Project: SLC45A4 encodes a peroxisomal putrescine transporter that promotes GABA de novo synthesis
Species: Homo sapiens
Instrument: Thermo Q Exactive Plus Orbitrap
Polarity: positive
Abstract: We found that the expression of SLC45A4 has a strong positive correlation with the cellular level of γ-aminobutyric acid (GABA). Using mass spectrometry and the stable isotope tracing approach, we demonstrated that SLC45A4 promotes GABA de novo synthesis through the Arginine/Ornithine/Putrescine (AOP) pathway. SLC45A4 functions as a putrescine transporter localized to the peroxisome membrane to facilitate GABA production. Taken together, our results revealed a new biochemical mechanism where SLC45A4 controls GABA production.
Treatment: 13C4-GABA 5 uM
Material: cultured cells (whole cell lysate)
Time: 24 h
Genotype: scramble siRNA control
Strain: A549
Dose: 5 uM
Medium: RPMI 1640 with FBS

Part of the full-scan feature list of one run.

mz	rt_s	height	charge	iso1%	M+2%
813.682	127	7.0e5	1	57	17
200.200	127	5.8e5	1	17	-
692.557	127	4.4e5	1	42	-
689.558	127	4.4e5	1	29	-
320.341	127	4.2e5	2	42	-
811.665	127	3.4e5	1	55	-
138.091	127	3.4e5	-	-	-
792.587	127	3.2e5	1	66	-
731.605	127	3.0e5	-	-	-
195.122	127	9.7e5	1	8	-
772.582	127	7.9e5	-	-	-
781.555	127	3.0e5	-	-	-
762.530	127	4.0e5	1	45	-
199.039	128	3.7e5	-	-	-
790.558	128	3.1e5	1	53	44
79.022	129	2.5e7	1	3	-
166.667	130	3.1e5	-	-	-
81.017	130	1.3e6	-	-	-
554.904	133	1.9e6	1	17	4
222.005	133	1.8e6	-	-	-
571.931	133	8.3e5	-	-	-
537.878	133	7.6e5	1	20	-
578.904	133	3.6e5	-	-	-
552.909	133	3.2e5	-	-	-
262.981	135	7.2e5	1	7	-
146.165	135	8.8e5	-	-	-
180.978	140	9.2e5	-	-	-
338.967	143	3.0e5	-	-	-
170.081	148	3.7e5	1	10	-
214.987	151	3.4e5	-	-	-
554.904	151	1.6e6	1	18	4
571.931	151	7.8e5	1	20	6
537.878	151	6.2e5	1	18	-
241.049	153	1.1e6	-	-	-
200.023	159	1.9e6	-	-	-
297.990	161	4.7e5	-	-	-
136.062	163	1.5e6	1	6	-
158.012	166	8.3e5	-	-	-
167.048	179	4.7e5	-	-	-
114.066	180	3.0e5	-	-	-
166.051	183	3.7e5	-	-	-
184.003	184	3.2e5	-	-	-
198.010	190	6.2e5	-	-	-
156.984	190	8.4e5	-	-	-
246.169	193	7.3e5	1	13	-
713.065	198	1.1e6	1	9	77
711.068	198	8.9e5	1	10	-
717.059	198	4.5e5	1	7	43
709.071	198	4.2e5	-	-	-
150.112	201	6.2e6	1	0	-
151.116	202	4.1e5	-	-	-
554.904	217	1.1e6	1	17	5
571.931	217	5.6e5	1	20	-
537.877	217	4.1e5	1	18	-
122.081	218	4.8e5	1	5	-
205.097	222	3.0e5	-	-	-
141.034	223	5.4e6	1	5	-
273.076	223	4.4e6	1	11	1
318.133	223	5.4e5	1	14	-
295.057	225	5.6e5	1	11	-
166.086	236	1.2e6	-	-	-
232.154	236	9.3e5	1	12	-
554.904	239	1.3e6	1	19	4
571.931	239	6.5e5	1	19	-
537.878	239	5.8e5	1	17	-
200.996	242	6.0e5	-	-	-
166.051	242	4.1e5	-	-	-
199.001	243	1.5e6	1	6	-
199.999	243	4.4e5	-	-	-
118.123	243	4.1e5	1	7	-
181.028	243	1.3e7	1	7	1
140.002	243	4.4e6	1	4	1
200.023	243	1.7e6	-	-	-
204.995	243	4.7e5	-	-	-
297.990	243	4.1e5	-	-	-
165.051	244	3.8e6	1	5	15
98.976	244	3.4e5	-	-	-
241.049	244	9.6e5	-	-	-
185.021	244	3.1e5	1	8	-
571.931	252	6.1e5	-	-	-
406.279	254	1.1e6	-	-	-
166.667	254	4.2e5	-	-	-
132.102	257	2.3e6	1	7	-
86.097	258	3.8e5	1	7	-
159.659	272	3.9e5	2	22	-
132.102	286	3.1e6	1	7	-
86.097	287	7.2e5	1	6	-
554.904	288	9.0e5	1	18	4
571.931	288	4.6e5	1	20	-
537.878	288	3.8e5	1	16	-
220.118	292	6.4e5	1	10	-
218.138	299	6.0e5	1	11	-
150.058	303	5.1e5	1	6	-
158.108	303	3.4e6	-	-	-
141.082	303	3.1e5	-	-	-
113.164	306	6.8e6	1	5	-
104.107	307	2.2e6	1	6	-
224.112	314	7.9e5	1	9	-
118.086	316	2.3e6	-	-	-
130.159	319	3.9e5	1	10	-
